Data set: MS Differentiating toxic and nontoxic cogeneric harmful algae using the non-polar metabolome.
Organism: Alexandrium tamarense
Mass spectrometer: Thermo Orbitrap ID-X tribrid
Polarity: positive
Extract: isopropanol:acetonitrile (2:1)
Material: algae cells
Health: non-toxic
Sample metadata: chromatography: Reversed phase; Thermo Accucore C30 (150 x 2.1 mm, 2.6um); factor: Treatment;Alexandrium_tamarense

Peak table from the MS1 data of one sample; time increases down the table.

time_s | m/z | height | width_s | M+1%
181 | 732.541 | 2.0e6 | 4 | 54
181 | 1611.984 | 1.7e6 | 4 | 104
181 | 633.452 | 1.5e6 | 3 | 42
181 | 1163.881 | 1.4e6 | 3 | 69
181 | 838.527 | 9.5e5 | 3 | 47
181 | 882.609 | 7.8e5 | 3 | 51
181 | 1651.022 | 5.7e5 | 3 | 111
181 | 331.227 | 5.4e5 | 3 | -
181 | 896.625 | 5.0e5 | 4 | 66
181 | 762.531 | 4.7e5 | 4 | -
181 | 359.258 | 4.1e5 | 3 | -
181 | 795.505 | 3.9e5 | 3 | -
181 | 832.621 | 3.9e5 | 4 | -
181 | 771.589 | 2.9e6 | 3 | 51
181 | 1002.615 | 2.4e6 | 3 | 46
181 | 829.584 | 7.8e5 | 4 | 46
181 | 839.542 | 7.6e5 | 3 | -
181 | 577.446 | 6.7e5 | 3 | 33
181 | 854.542 | 6.4e5 | 6 | 70
181 | 1751.052 | 5.6e5 | 3 | 115
181 | 858.609 | 5.2e5 | 3 | 53
181 | 668.546 | 4.6e5 | 10 | -
181 | 859.524 | 4.5e5 | 4 | -
181 | 621.473 | 4.4e5 | 3 | -
181 | 638.499 | 4.0e5 | 4 | -
181 | 670.525 | 3.9e5 | 5 | -
181 | 978.703 | 3.8e5 | 3 | 43
182 | 736.573 | 2.8e6 | 4 | 54
182 | 752.588 | 1.8e6 | 3 | 40
182 | 508.556 | 8.9e5 | 4 | 44
182 | 842.593 | 7.8e5 | 4 | 51
182 | 828.599 | 2.3e6 | 4 | 50
182 | 824.531 | 1.8e6 | 3 | 63
182 | 944.625 | 7.8e5 | 3 | 70
182 | 796.572 | 7.7e5 | 7 | 55
182 | 173.449 | 5.0e5 | 6 | -
182 | 861.479 | 4.0e5 | 5 | 59
183 | 666.552 | 2.2e6 | 4 | 37
183 | 457.492 | 1.9e6 | 3 | -
183 | 324.326 | 1.1e6 | 3 | 25
183 | 830.509 | 8.3e5 | 4 | 44
183 | 961.511 | 5.6e5 | 4 | 62
183 | 684.541 | 2.6e6 | 6 | 47
183 | 756.493 | 1.6e6 | 4 | 46
184 | 726.588 | 1.8e6 | 6 | 57
184 | 909.679 | 5.2e5 | 3 | 59
184 | 656.510 | 2.9e6 | 7 | 38
184 | 740.604 | 1.5e6 | 6 | 46
184 | 661.465 | 1.5e6 | 3 | 32
184 | 978.615 | 1.3e6 | 3 | 60
184 | 839.599 | 9.5e5 | 3 | 57
184 | 413.266 | 4.8e5 | 2 | -
185 | 758.557 | 3.4e6 | 4 | 54
185 | 312.326 | 1.6e6 | 3 | -
185 | 868.570 | 1.5e6 | 3 | 43
185 | 441.298 | 8.2e5 | 3 | -
185 | 1071.607 | 7.2e5 | 3 | 71
185 | 671.507 | 4.0e5 | 4 | -
185 | 338.342 | 2.1e6 | 6 | 22
185 | 675.677 | 1.6e6 | 3 | 65
185 | 793.486 | 1.1e6 | 4 | -
185 | 462.415 | 5.7e5 | 3 | -
185 | 647.429 | 3.8e5 | 2 | -
186 | 708.562 | 2.0e6 | 3 | 38
186 | 634.504 | 4.0e5 | 3 | -
186 | 772.572 | 3.9e5 | 4 | -
187 | 742.562 | 1.4e6 | 3 | 62
187 | 925.533 | 4.8e5 | 5 | -
187 | 768.539 | 4.6e5 | 2 | 58
187 | 792.897 | 4.1e5 | 4 | -
187 | 635.467 | 2.0e6 | 3 | 38
187 | 840.543 | 1.2e6 | 3 | 38
187 | 887.489 | 7.0e5 | 3 | -
187 | 898.640 | 6.1e5 | 3 | 50
187 | 790.610 | 4.5e5 | 4 | -
187 | 797.520 | 4.4e5 | 3 | -
188 | 670.468 | 2.3e6 | 4 | 54
188 | 1616.014 | 2.3e6 | 3 | 112
188 | 1439.022 | 2.2e6 | 3 | 106
188 | 173.448 | 9.6e5 | 3 | -
188 | 760.573 | 7.4e5 | 4 | -
188 | 333.242 | 7.1e5 | 4 | -
188 | 884.625 | 6.6e5 | 4 | 85
188 | 841.557 | 6.5e5 | 3 | -
188 | 761.576 | 5.9e5 | 3 | -
188 | 627.481 | 5.4e5 | 4 | -
188 | 926.535 | 4.9e5 | 4 | -
188 | 643.476 | 4.8e5 | 6 | -
188 | 754.562 | 4.4e5 | 3 | 66
188 | 943.542 | 4.3e5 | 4 | -
188 | 622.525 | 3.1e6 | 4 | 63
188 | 826.546 | 1.8e6 | 4 | 52
188 | 698.499 | 9.5e5 | 4 | 41
188 | 1446.954 | 8.6e5 | 6 | 121
188 | 740.546 | 8.6e5 | 4 | 47
188 | 1019.621 | 7.8e5 | 7 | 57
188 | 835.476 | 5.9e5 | 3 | -
188 | 959.538 | 5.3e5 | 4 | -
188 | 799.591 | 5.2e5 | 8 | -
189 | 876.656 | 8.2e5 | 6 | -
